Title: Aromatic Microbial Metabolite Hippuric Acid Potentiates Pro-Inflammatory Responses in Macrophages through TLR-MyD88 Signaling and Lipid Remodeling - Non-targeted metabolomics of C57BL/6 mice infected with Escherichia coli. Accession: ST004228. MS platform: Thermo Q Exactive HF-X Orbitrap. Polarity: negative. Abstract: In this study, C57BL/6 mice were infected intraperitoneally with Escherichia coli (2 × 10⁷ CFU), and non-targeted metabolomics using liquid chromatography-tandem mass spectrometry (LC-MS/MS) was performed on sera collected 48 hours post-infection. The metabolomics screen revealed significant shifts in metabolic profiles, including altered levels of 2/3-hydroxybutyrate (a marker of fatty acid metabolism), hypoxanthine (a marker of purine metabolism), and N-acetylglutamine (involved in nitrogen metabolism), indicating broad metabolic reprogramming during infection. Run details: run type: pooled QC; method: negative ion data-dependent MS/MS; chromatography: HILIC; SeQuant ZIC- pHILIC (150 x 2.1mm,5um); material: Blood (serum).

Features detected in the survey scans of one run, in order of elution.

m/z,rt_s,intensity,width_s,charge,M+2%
93.0013,802,7.8e5,5,-,-
214.9368,803,1.5e6,45,-,-
809.2582,804,1.2e6,13,2,-
194.9058,805,6.8e5,84,-,-
539.1689,805,4.5e5,12,3,-
94.9806,806,6.2e6,6,-,-
78.9590,809,1.4e6,27,-,-
96.9697,809,1.3e6,4,-,-
145.0982,809,1.1e6,4,-,-
90.0097,809,1.1e6,5,-,-
89.0244,809,9.1e5,3,-,-
78.9589,810,1.1e6,4,-,-
174.9524,810,6.7e5,18,-,-
105.9893,810,6.7e5,79,-,-
91.0221,811,5.1e6,9,-,-
93.0013,811,8.1e5,56,-,-
93.0345,812,5.1e6,10,-,-
73.0295,812,1.8e6,37,-,-
129.0920,812,1.7e6,7,-,-
219.1755,813,4.3e6,39,-,-
84.0090,814,3.2e6,7,-,-
143.1077,815,3.5e6,19,-,-
121.0294,815,2.8e6,10,-,-
145.0981,816,2.5e6,9,1,-
191.0197,816,1.7e6,12,-,-
129.0920,816,1.6e6,4,-,-
90.0097,816,1.1e6,10,-,-
194.9058,816,8.9e5,67,-,-
91.0220,816,5.3e6,4,-,-
93.0345,816,5.0e6,11,-,-
87.0451,816,2.5e6,25,-,-
89.0244,816,9.9e5,40,-,-
94.9903,817,5.2e5,9,-,-
252.9341,817,5.2e5,63,-,-
129.0920,818,1.6e6,7,-,-
115.0764,819,3.4e6,16,-,-
234.9235,819,1.3e6,66,-,-
87.0451,821,2.6e6,11,-,-
238.8918,822,3.1e6,15,-,-
90.0097,822,1.1e6,4,-,-
174.9523,822,5.5e5,26,-,-
115.0764,824,3.2e6,7,-,-
129.0920,824,1.7e6,12,-,-
96.9696,826,1.4e6,25,-,-
191.0198,826,1.2e6,19,-,-
91.0220,827,5.6e6,11,-,-
116.9285,827,5.3e6,11,-,-
84.0091,827,3.2e6,5,-,-
73.0294,827,1.9e6,5,-,-
318.8581,827,5.1e5,11,-,-
93.0345,828,5.0e6,7,-,-
138.0196,828,4.2e6,26,-,-
157.1233,828,3.8e6,5,-,-
143.1077,828,3.6e6,5,-,-
171.1391,828,1.3e6,15,-,-
101.0607,829,3.5e6,8,-,-
73.0295,830,1.8e6,10,-,-
174.9591,830,1.4e6,5,-,-
90.0097,833,1.3e6,17,-,-
157.1233,834,3.5e6,7,-,-
87.0451,834,2.5e6,13,-,-
143.1077,835,3.3e6,6,-,-
101.0607,835,3.3e6,11,-,-
78.9590,836,1.3e6,14,-,-
101.0607,837,3.2e6,3,-,-
84.0091,837,3.2e6,14,-,-
129.0920,837,1.7e6,10,-,-
93.0345,837,5.0e6,7,-,-
138.0196,837,4.1e6,5,-,-
143.1077,837,3.3e6,4,-,-
174.9527,837,5.8e5,27,-,-
214.9367,838,1.4e6,9,-,-
173.1045,839,5.8e6,5,-,-
91.0220,840,5.1e6,11,-,-
90.0097,840,1.4e6,9,-,-
131.0825,840,9.8e5,5,-,-
93.0346,843,4.9e6,4,-,-
129.0921,845,1.7e6,7,-,-
78.9590,845,1.1e6,4,-,-
121.0294,845,2.9e6,11,-,-
94.9806,846,6.3e6,5,-,-
115.0764,846,3.2e6,12,-,-
131.0825,846,1.3e6,11,1,-
154.0622,846,3.9e5,85,-,-
93.0345,847,5.0e6,5,-,-
91.0220,847,4.8e6,5,-,-
183.1126,847,8.4e5,15,-,-
157.1233,848,3.5e6,9,-,-
91.0221,851,4.9e6,5,-,-
93.0346,851,4.6e6,7,-,-
90.0097,851,1.4e6,7,-,-
96.9697,852,1.2e6,9,-,-
191.0198,852,9.8e5,8,-,-
94.9903,852,5.7e5,26,-,-
93.0346,854,4.7e6,3,-,-
101.0607,854,3.2e6,14,-,-
84.0091,855,3.2e6,11,-,-
121.0294,855,2.8e6,8,-,-
78.9591,855,1.2e6,11,-,-
89.0244,855,9.7e5,5,-,-
171.1392,856,1.2e6,14,-,-
91.0221,857,4.9e6,3,-,-
93.0346,857,4.8e6,3,-,-
138.0196,857,4.0e6,36,-,-
129.0921,858,1.6e6,8,-,-
90.0097,858,1.3e6,4,-,-
94.9806,859,6.2e6,4,-,-
171.1391,859,1.2e6,14,-,-
86.9747,859,2.0e6,14,-,-
78.9590,859,1.1e6,9,-,-
121.0294,860,2.6e6,4,-,-
96.9697,862,1.2e6,7,-,-
94.9806,863,6.4e6,6,-,-
93.0345,863,5.0e6,20,-,-
157.1233,863,3.5e6,11,-,-
101.0607,863,3.2e6,12,-,-
214.9368,863,1.5e6,29,-,-
101.0607,864,3.1e6,4,-,-
115.0764,864,3.1e6,4,-,-
73.0295,864,1.6e6,6,-,-
93.0013,865,7.6e5,3,-,-
121.0294,866,2.7e6,6,-,-
129.0920,866,1.6e6,8,-,-
90.0097,866,1.4e6,5,-,-
89.0244,867,9.3e5,18,-,-
94.9903,867,5.2e5,10,-,-
93.0013,867,7.3e5,3,-,-
174.9526,868,5.4e5,28,-,-
94.9806,870,6.4e6,3,-,-
90.0097,870,1.3e6,20,-,-
78.9590,870,1.1e6,11,-,-
121.0294,871,2.8e6,4,-,-
73.0295,871,1.6e6,9,-,-
115.0764,872,3.1e6,11,-,-
157.1233,873,3.3e6,4,-,-
101.0607,873,3.2e6,4,-,-
143.1077,873,3.2e6,13,-,-
191.0197,873,9.5e5,5,-,-
94.9806,874,6.3e6,12,-,-
121.0294,874,2.7e6,5,-,-
87.0451,874,2.4e6,28,-,-
93.0013,874,7.1e5,9,-,-
157.1233,876,3.5e6,10,-,-
91.0221,877,5.0e6,5,-,-
96.9697,877,1.2e6,10,-,-
89.0244,877,9.9e5,12,-,-
171.1391,878,1.2e6,11,-,-
78.9589,878,1.0e6,6,-,-
174.9527,878,5.9e5,21,-,-
174.9524,878,5.5e5,19,-,-
94.9806,879,6.1e6,3,-,-
84.0091,880,3.2e6,13,-,-
94.9903,880,5.0e5,16,-,-
219.1755,883,4.2e6,11,-,-
96.9697,883,1.2e6,16,-,-
93.0013,883,7.3e5,19,-,-
101.0607,884,3.1e6,15,-,-
196.9386,886,1.1e6,127,-,-
116.9285,887,5.2e6,5,-,-
91.0221,887,5.0e6,18,-,-
121.0294,887,2.8e6,6,-,-
191.0198,887,8.1e5,12,-,-
143.1077,888,3.2e6,11,-,-
115.0764,888,3.0e6,8,-,-
129.0921,888,1.6e6,11,-,-
90.0097,889,1.2e6,17,-,-
78.9590,890,1.1e6,3,-,-
93.0345,891,4.8e6,7,-,-
157.1233,891,3.5e6,8,-,-
94.9903,891,5.7e5,28,-,-
78.9591,894,1.1e6,10,-,-
129.0921,895,1.6e6,8,-,-
96.9697,895,1.2e6,17,-,-
84.0091,896,3.0e6,11,-,-
116.9285,897,5.2e6,11,-,-
93.0346,897,4.8e6,4,-,-
121.0295,897,2.7e6,9,-,-
191.0198,897,8.6e5,11,-,-
115.0764,898,3.2e6,17,-,-
87.0451,898,2.3e6,21,-,-
73.0295,898,1.7e6,27,-,-
91.0221,899,4.5e6,8,-,-
101.0608,899,3.2e6,18,-,-
93.0346,900,4.3e6,4,-,-
93.0346,902,4.6e6,5,-,-
78.9591,904,1.1e6,4,-,-
90.0098,905,1.1e6,6,-,-
116.9285,906,5.2e6,4,-,-
91.0221,907,5.0e6,8,-,-
157.1234,907,3.5e6,18,-,-
93.0013,907,7.9e5,44,-,-
174.9524,907,5.0e5,30,-,-
94.9806,908,6.4e6,7,-,-
219.1755,908,4.1e6,22,-,-
121.0294,908,2.7e6,9,-,-
89.0244,908,8.8e5,13,-,-
101.0607,909,3.0e6,4,-,-
73.0295,909,1.6e6,10,-,-
129.0921,909,1.6e6,4,-,-
115.0764,910,3.0e6,8,-,-
84.0091,910,2.9e6,10,-,-
171.1391,910,1.2e6,8,-,-
196.9387,911,1.1e6,25,-,-
129.0921,912,1.5e6,4,-,-
157.1233,913,3.4e6,6,-,-
174.9529,914,4.7e5,6,-,-
143.1077,915,3.3e6,8,-,-
174.9524,916,5.0e5,19,-,-
116.9285,917,5.3e6,12,-,-
91.0221,917,5.1e6,5,-,-
93.0345,917,4.8e6,19,-,-
101.0607,917,3.2e6,14,-,-
129.0920,917,1.6e6,9,-,-
214.9368,917,1.4e6,39,-,-
87.0451,917,2.3e6,6,-,-
174.9525,919,6.3e5,18,-,-
94.9806,921,6.3e6,5,-,-
196.9386,921,1.3e6,20,-,-
94.9806,924,6.6e6,4,-,-
91.0220,924,4.9e6,7,-,-
93.0345,924,4.8e6,7,-,-
219.1755,924,4.1e6,34,-,-
138.0196,924,4.0e6,33,-,-
121.0294,924,2.7e6,13,-,-
87.0451,924,2.3e6,78,-,-
90.0097,924,1.3e6,12,-,-
116.9285,925,4.7e6,6,-,-
91.0221,925,4.7e6,6,-,-
94.9806,926,5.9e6,5,-,-
96.9696,926,1.1e6,4,-,-
73.0295,927,1.7e6,15,-,-
121.0294,928,2.6e6,5,-,-
96.9697,929,1.1e6,7,-,-
94.9902,929,5.4e5,13,-,-
129.0920,930,1.5e6,8,-,-
94.9806,931,6.4e6,11,-,-
90.0097,931,1.1e6,8,-,-
115.0764,932,3.0e6,8,-,-
78.9590,932,1.1e6,22,-,-
157.1233,933,3.4e6,8,-,-
84.0091,933,3.1e6,28,-,-
191.0197,933,7.2e5,13,-,-
91.0220,935,5.1e6,5,-,-
138.0196,935,3.7e6,4,-,-
143.1077,935,3.1e6,8,-,-
121.0294,936,2.8e6,12,-,-
374.8789,936,4.3e5,98,-,-
89.0244,937,9.2e5,9,-,-
94.9806,938,6.2e6,4,-,-
93.0345,938,4.6e6,7,-,-
86.9747,938,1.9e6,27,-,-
90.0097,938,1.2e6,18,-,-
174.9611,938,4.9e5,27,-,-
157.1233,939,3.2e6,3,-,-
91.0221,939,5.0e6,15,-,-
93.0346,940,4.9e6,8,-,-
115.0764,940,2.9e6,10,-,-
157.1233,941,3.3e6,4,-,-
143.1077,941,3.1e6,10,-,-
171.1391,941,1.2e6,33,-,-
93.0013,941,7.1e5,8,-,-
216.9253,941,4.2e5,65,-,-
138.0196,942,3.8e6,6,-,-
94.9917,942,4.8e5,8,-,-
196.9386,943,2.2e6,11,-,-
96.9697,943,1.1e6,12,-,-
234.9360,943,6.3e5,108,-,-
174.9612,943,3.9e5,17,-,-
94.9807,946,6.1e6,6,-,-
157.1234,946,3.2e6,18,-,-
101.0608,946,3.0e6,14,-,-
372.9028,946,1.6e6,11,1,5
100.9856,946,1.2e6,4,-,-
548.8673,946,9.4e5,96,-,-
89.0244,946,8.8e5,9,-,-
86.9747,947,1.8e6,9,-,-
570.8494,947,5.3e5,7,-,-
138.0196,948,3.7e6,4,-,-
394.8847,948,1.2e6,7,-,-
592.8315,948,4.0e5,5,-,-
416.8670,949,1.1e6,6,-,-
144.9754,950,2.9e6,4,-,-
100.9856,951,5.2e6,5,-,-
86.9747,951,1.9e6,7,-,-
438.8489,951,6.3e5,6,-,-
460.8310,951,4.3e5,6,-,-
146.9659,952,1.1e6,4,-,-
194.9059,953,1.4e6,83,-,-
166.9574,954,2.5e6,4,-,-
73.0295,954,1.6e6,38,-,-
90.0098,954,1.1e6,16,-,-
399.8491,954,6.0e5,6,-,-
419.8456,954,5.0e5,6,-,-
346.8669,954,4.8e5,6,-,-
388.8584,954,4.1e5,5,-,-
138.0196,954,3.8e6,38,-,-
143.1077,954,2.9e6,9,-,-
89.0244,954,8.0e5,39,-,-
452.8315,954,5.8e5,6,-,-
558.7962,954,5.3e5,10,-,-
505.8138,954,4.9e5,5,-,-
472.8278,954,4.4e5,7,-,-
525.8102,954,3.9e5,6,-,-
171.1391,955,1.2e6,35,-,-
116.9285,956,5.3e6,15,-,-
101.0608,956,2.8e6,4,-,-
121.0295,956,2.6e6,5,-,-
78.9591,956,9.9e5,8,-,-
93.0346,957,4.7e6,16,-,-
143.1077,957,2.8e6,8,-,-
86.9747,958,2.0e6,4,-,-
80.0118,960,3.6e6,6,-,-
121.0295,960,2.6e6,29,-,-
93.0346,961,4.5e6,15,-,-
78.9590,961,9.9e5,8,-,-
218.9207,963,3.3e6,31,-,-
280.9211,963,8.7e5,29,-,-
258.9132,964,5.2e6,28,-,-
236.9313,964,2.2e6,31,-,-
162.9559,964,9.6e5,8,-,-
342.8957,964,6.2e5,19,-,-
298.9057,965,1.6e6,25,-,-
101.9889,965,9.4e5,20,-,-
100.9835,965,4.8e5,3,-,-
711.7583,965,4.1e5,25,-,-
145.9835,966,3.5e6,9,-,-
364.8776,966,2.7e6,23,-,-
86.9747,966,2.2e6,7,-,-
228.9249,966,9.7e5,8,-,-
256.9269,966,9.7e5,18,-,-
605.7937,966,7.1e5,16,-,-
188.9341,966,5.6e5,7,-,-
334.8844,967,5.7e5,6,-,-
313.9179,967,4.4e5,16,-,-
302.9031,967,4.3e5,13,-,-
402.8838,967,4.9e5,12,-,-
686.2783,967,4.8e5,10,-,-
85.9860,967,4.7e5,23,-,-
744.7445,967,4.7e5,12,-,-
295.4054,968,1.5e6,13,-,-
164.9643,968,1.5e6,20,-,-
228.9372,968,9.9e5,17,-,-
652.7906,968,7.9e5,13,-,-
400.8803,968,6.8e5,16,-,-
270.9427,968,6.3e5,14,-,-
188.9443,968,5.9e5,20,-,-
334.9059,968,5.2e5,9,-,-
844.7235,968,5.1e5,16,-,-
590.8156,968,4.4e5,12,-,-
348.3878,969,3.6e6,14,2,-
229.9353,969,3.6e6,18,-,-
335.8998,969,3.0e6,17,-,-
373.8677,969,2.9e6,17,1,-
84.0091,969,2.6e6,7,-,-
189.9427,969,2.2e6,19,-,-
230.9361,969,2.2e6,18,-,-
470.8421,969,1.9e6,19,-,-
378.8863,969,1.6e6,17,-,-
771.7451,969,1.5e6,12,-,-
654.7893,969,1.3e6,11,-,-
420.8649,969,7.1e5,13,-,-
334.8845,969,7.1e5,8,-,-
100.2192,969,7.0e5,16,-,-
400.8547,969,6.7e5,7,-,-
73.7275,969,6.1e5,17,-,-
691.7618,969,5.9e5,24,-,-
334.9084,969,5.5e5,8,-,-
908.7076,969,5.3e5,12,-,-
86.9747,970,1.7e6,2,-,-
228.9267,970,1.2e6,10,-,-
585.7971,970,9.2e5,14,-,-
100.2181,970,8.9e5,15,-,-
303.9092,970,8.7e5,9,-,-
642.7793,970,6.3e5,16,-,-
376.9070,970,5.6e5,14,-,-
310.9352,970,4.8e5,18,-,-
234.9174,970,4.5e5,14,-,-
162.9438,970,4.3e5,17,-,-
484.8509,971,4.1e6,14,1,-
665.7804,971,4.0e6,12,-,-
202.9527,971,2.8e6,18,-,-
368.3840,971,2.7e6,15,2,-
336.9007,971,1.9e6,16,-,-
738.7590,971,1.6e6,13,1,-
250.9399,971,1.2e6,17,-,-
296.9194,971,8.1e5,13,-,-
767.4151,971,8.0e5,10,-,-
389.8775,971,7.8e5,12,-,-
658.7760,971,5.3e5,24,-,-
454.3523,971,4.4e5,12,2,-
67.2320,971,4.1e5,18,-,-
897.7065,971,3.8e5,7,-,-
80.0118,972,6.3e6,5,-,-
579.8117,972,4.8e6,13,1,-
314.9002,972,4.5e6,13,-,-
824.7276,972,4.1e6,14,1,-
145.9835,972,3.6e6,12,-,-
718.7628,972,3.5e6,14,1,-
632.7940,972,3.2e6,14,-,-
393.8639,972,3.0e6,17,1,-
